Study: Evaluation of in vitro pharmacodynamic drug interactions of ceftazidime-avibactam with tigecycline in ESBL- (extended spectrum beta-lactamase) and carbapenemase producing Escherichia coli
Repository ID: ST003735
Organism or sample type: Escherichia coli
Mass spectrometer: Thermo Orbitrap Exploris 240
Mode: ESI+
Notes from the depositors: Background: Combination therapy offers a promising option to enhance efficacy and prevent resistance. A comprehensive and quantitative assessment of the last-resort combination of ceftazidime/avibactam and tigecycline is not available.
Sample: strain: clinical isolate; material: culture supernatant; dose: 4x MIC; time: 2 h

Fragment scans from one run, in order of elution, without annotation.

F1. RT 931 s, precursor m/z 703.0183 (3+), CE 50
703.027 = 1.00
228.403 = 0.64
228.434 = 0.52
689.346 = 0.25
821.435 = 0.22
805.873 = 0.21
883.431 = 0.21
255.146 = 0.20
1200.570 = 0.18
195.088 = 0.17
781.407 = 0.17
1216.808 = 0.17
461.866 = 0.16
152.084 = 0.16
183.074 = 0.16

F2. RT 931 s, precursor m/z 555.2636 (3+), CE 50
228.433 = 1.00
228.401 = 0.98
605.784 = 0.28
187.108 = 0.22
725.345 = 0.13
591.786 = 0.11
739.340 = 0.10
776.869 = 0.10
223.109 = 0.09
357.565 = 0.09
299.678 = 0.08
244.352 = 0.08
377.052 = 0.08

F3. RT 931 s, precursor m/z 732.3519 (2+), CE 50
228.427 = 1.00
228.395 = 0.39
732.357 = 0.34
582.310 = 0.34
967.774 = 0.20
165.982 = 0.16

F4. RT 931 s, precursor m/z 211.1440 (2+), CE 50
228.417 = 1.00
98.060 = 0.65
70.065 = 0.47
211.145 = 0.23
86.096 = 0.14
72.081 = 0.14
84.044 = 0.13
111.056 = 0.10
183.115 = 0.07
84.081 = 0.07
126.208 = 0.07
75.236 = 0.06
78.644 = 0.06
377.230 = 0.06

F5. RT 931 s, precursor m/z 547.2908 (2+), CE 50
228.431 = 1.00
228.400 = 0.73
609.315 = 0.72
129.102 = 0.43
581.323 = 0.33
127.087 = 0.31
316.360 = 0.29
117.453 = 0.29
285.621 = 0.28
153.491 = 0.28

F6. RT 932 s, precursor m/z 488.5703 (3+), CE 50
228.417 = 1.00
164.413 = 0.16
737.401 = 0.13
349.275 = 0.13
202.007 = 0.12
254.356 = 0.12

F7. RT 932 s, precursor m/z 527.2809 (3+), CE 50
228.428 = 1.00
654.844 = 0.76
228.373 = 0.35
562.297 = 0.25
566.396 = 0.24
880.185 = 0.24
185.669 = 0.23
465.887 = 0.22
224.807 = 0.21

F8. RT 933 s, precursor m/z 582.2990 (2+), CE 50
228.426 = 1.00
582.297 = 0.35
228.395 = 0.16
197.104 = 0.13
950.464 = 0.10
683.348 = 0.09
171.077 = 0.09
390.706 = 0.08
143.082 = 0.07
127.087 = 0.07
651.327 = 0.06
450.186 = 0.05
513.808 = 0.05
912.816 = 0.05
440.336 = 0.04

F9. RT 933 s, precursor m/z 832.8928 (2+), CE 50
832.897 = 1.00
228.427 = 0.40
1379.608 = 0.36
1169.626 = 0.34
202.860 = 0.31
368.978 = 0.30

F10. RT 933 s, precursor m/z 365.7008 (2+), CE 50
228.409 = 1.00
505.250 = 0.38
89.917 = 0.37

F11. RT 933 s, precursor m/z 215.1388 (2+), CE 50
70.065 = 1.00
72.081 = 0.04
215.139 = 0.04

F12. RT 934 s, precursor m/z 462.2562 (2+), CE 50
228.417 = 1.00
455.236 = 0.36
462.258 = 0.23
129.103 = 0.22
652.351 = 0.20
127.087 = 0.18
595.329 = 0.18
680.346 = 0.16
169.109 = 0.15
240.145 = 0.15
130.086 = 0.14
427.243 = 0.14
244.167 = 0.13
147.113 = 0.13
197.104 = 0.13
301.188 = 0.12
155.082 = 0.11
104.245 = 0.09
171.077 = 0.09
112.087 = 0.09
623.336 = 0.09
115.087 = 0.09
268.138 = 0.08
196.002 = 0.08
398.211 = 0.08
515.740 = 0.08

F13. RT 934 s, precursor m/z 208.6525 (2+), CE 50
70.065 = 1.00
84.081 = 0.81
86.096 = 0.25
181.097 = 0.19
112.087 = 0.17
84.045 = 0.16
228.410 = 0.14
69.070 = 0.10
157.109 = 0.10
189.249 = 0.08
251.078 = 0.08
125.348 = 0.08

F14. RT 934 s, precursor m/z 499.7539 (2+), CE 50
228.418 = 1.00
127.086 = 0.22
504.402 = 0.21
444.734 = 0.21
645.334 = 0.20
203.441 = 0.18

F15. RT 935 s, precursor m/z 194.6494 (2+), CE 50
84.081 = 1.00
228.417 = 0.92
86.096 = 0.19
70.065 = 0.11
129.103 = 0.09
98.060 = 0.07
69.070 = 0.06
109.346 = 0.05
103.543 = 0.05
54.985 = 0.05
57.500 = 0.05
56.049 = 0.05
140.765 = 0.05
182.631 = 0.04

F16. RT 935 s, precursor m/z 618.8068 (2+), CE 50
228.410 = 1.00
618.807 = 0.69
228.463 = 0.24
197.103 = 0.23
171.077 = 0.23
831.666 = 0.19
287.069 = 0.18
228.348 = 0.18
238.615 = 0.18
226.023 = 0.16
131.622 = 0.16

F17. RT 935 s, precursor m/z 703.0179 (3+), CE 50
228.428 = 1.00
703.021 = 0.71
228.398 = 0.27
197.738 = 0.25
152.081 = 0.20
178.319 = 0.19

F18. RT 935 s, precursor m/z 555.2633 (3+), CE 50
228.407 = 1.00
688.722 = 0.70
1421.976 = 0.65
583.277 = 0.63
809.011 = 0.58
178.442 = 0.56
187.108 = 0.56
384.445 = 0.54

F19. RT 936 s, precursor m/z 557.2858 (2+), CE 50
228.418 = 1.00
129.102 = 0.38
129.065 = 0.18
694.400 = 0.17
300.829 = 0.17
243.796 = 0.16
320.430 = 0.15
517.672 = 0.15
155.877 = 0.14
136.454 = 0.14

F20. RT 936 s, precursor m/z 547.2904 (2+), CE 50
609.313 = 1.00
228.424 = 0.71
129.103 = 0.58
581.312 = 0.38
285.166 = 0.26
127.087 = 0.24
848.432 = 0.22
1082.599 = 0.19
169.111 = 0.17
143.083 = 0.17
155.081 = 0.17
413.480 = 0.16
131.811 = 0.16
122.761 = 0.16

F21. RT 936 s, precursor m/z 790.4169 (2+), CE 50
228.425 = 1.00
790.419 = 0.20
228.393 = 0.16
562.301 = 0.10
453.295 = 0.05

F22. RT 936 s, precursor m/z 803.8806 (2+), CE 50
803.885 = 1.00
228.423 = 0.80
785.529 = 0.29
799.130 = 0.25
204.309 = 0.22
1235.621 = 0.21
596.848 = 0.20

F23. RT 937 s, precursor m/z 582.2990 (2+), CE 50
582.299 = 1.00
197.103 = 0.25
950.466 = 0.22
228.402 = 0.20
171.077 = 0.16
683.338 = 0.14
228.435 = 0.14
390.706 = 0.13
127.087 = 0.12
651.317 = 0.11
143.081 = 0.10
155.082 = 0.10
175.119 = 0.09
214.130 = 0.08
961.489 = 0.07
475.733 = 0.06
780.405 = 0.06
158.092 = 0.05
342.176 = 0.05
623.323 = 0.05
138.054 = 0.05
384.196 = 0.05
268.128 = 0.04
951.478 = 0.04
140.081 = 0.04
138.066 = 0.04
399.201 = 0.04
211.107 = 0.04
570.294 = 0.04
496.255 = 0.03
416.227 = 0.03
510.264 = 0.03
374.688 = 0.03
271.616 = 0.03
284.345 = 0.03
185.748 = 0.03

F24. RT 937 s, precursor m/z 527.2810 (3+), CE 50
562.306 = 1.00
228.404 = 0.99
654.837 = 0.94
640.841 = 0.78
1116.124 = 0.47
164.093 = 0.41
316.017 = 0.40
304.871 = 0.40

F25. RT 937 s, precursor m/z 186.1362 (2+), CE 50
84.081 = 1.00
228.410 = 0.37
86.096 = 0.14
69.070 = 0.07
129.102 = 0.05
56.049 = 0.05

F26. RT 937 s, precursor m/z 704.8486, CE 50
84.081 = 1.00
129.103 = 0.47
84.044 = 0.36
372.871 = 0.26

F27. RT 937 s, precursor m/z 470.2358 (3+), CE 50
228.406 = 1.00
597.792 = 0.33
767.384 = 0.29
228.342 = 0.27
726.843 = 0.27
399.351 = 0.27
312.240 = 0.27
228.452 = 0.25
323.210 = 0.23

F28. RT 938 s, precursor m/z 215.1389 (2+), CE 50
70.065 = 1.00
215.139 = 0.05

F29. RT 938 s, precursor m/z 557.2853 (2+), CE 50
228.427 = 1.00
129.103 = 0.89
127.086 = 0.42
187.108 = 0.42
188.999 = 0.25

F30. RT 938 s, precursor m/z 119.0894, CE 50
73.084 = 1.00
72.081 = 0.33
56.057 = 0.21
49.952 = 0.13

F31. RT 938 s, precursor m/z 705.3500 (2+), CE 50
705.352 = 1.00
186.548 = 0.21
148.766 = 0.21
328.223 = 0.21
347.159 = 0.21
876.343 = 0.20
187.107 = 0.20
228.409 = 0.20
539.401 = 0.19
178.855 = 0.18
166.956 = 0.17

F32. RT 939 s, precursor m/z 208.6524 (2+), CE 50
228.405 = 1.00
70.065 = 0.80
228.437 = 0.43
84.081 = 0.30
84.044 = 0.28
181.098 = 0.25
86.096 = 0.13
102.182 = 0.11
118.347 = 0.11
55.767 = 0.10
178.791 = 0.09
102.210 = 0.09
135.955 = 0.09

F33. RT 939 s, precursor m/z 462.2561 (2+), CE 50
228.427 = 1.00
234.279 = 0.30
378.186 = 0.28
131.614 = 0.25
194.223 = 0.24

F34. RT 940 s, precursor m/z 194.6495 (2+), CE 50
84.081 = 1.00
86.096 = 0.15
69.070 = 0.07
129.102 = 0.06

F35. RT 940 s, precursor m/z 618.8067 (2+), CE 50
228.425 = 1.00
618.809 = 0.97
197.103 = 0.35
228.394 = 0.28
1023.494 = 0.22
244.130 = 0.20
155.080 = 0.17
155.760 = 0.16

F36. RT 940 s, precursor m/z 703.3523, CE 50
84.044 = 1.00
86.060 = 0.57
84.081 = 0.56
104.091 = 0.52
643.846 = 0.51
396.880 = 0.47
351.939 = 0.43
165.986 = 0.39
218.115 = 0.36

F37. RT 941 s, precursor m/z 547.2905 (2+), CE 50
228.426 = 1.00
228.395 = 0.32
129.103 = 0.28
609.312 = 0.26
269.950 = 0.18
183.672 = 0.18
127.836 = 0.16
581.315 = 0.16

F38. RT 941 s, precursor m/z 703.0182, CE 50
84.044 = 1.00
86.060 = 0.59
127.087 = 0.52
101.133 = 0.52
555.572 = 0.49
121.005 = 0.49
150.148 = 0.48

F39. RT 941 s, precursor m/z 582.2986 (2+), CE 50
582.299 = 1.00
197.103 = 0.44
171.076 = 0.37
127.087 = 0.32
950.470 = 0.31
143.082 = 0.24
683.348 = 0.21
155.082 = 0.18
175.119 = 0.17
390.702 = 0.15
268.128 = 0.13
651.318 = 0.12
623.325 = 0.11
158.093 = 0.11
961.491 = 0.10
780.395 = 0.10
214.130 = 0.09
140.081 = 0.09
475.735 = 0.08
138.067 = 0.08
399.197 = 0.07
356.199 = 0.07
513.278 = 0.07
228.429 = 0.06
496.252 = 0.06
929.565 = 0.06
951.463 = 0.06
228.403 = 0.06
131.082 = 0.06
138.055 = 0.06
180.077 = 0.06
257.142 = 0.05
183.077 = 0.05
763.366 = 0.05
185.857 = 0.05
129.357 = 0.05

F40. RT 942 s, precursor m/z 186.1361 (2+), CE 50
84.081 = 1.00
86.096 = 0.14
69.070 = 0.08
129.102 = 0.06
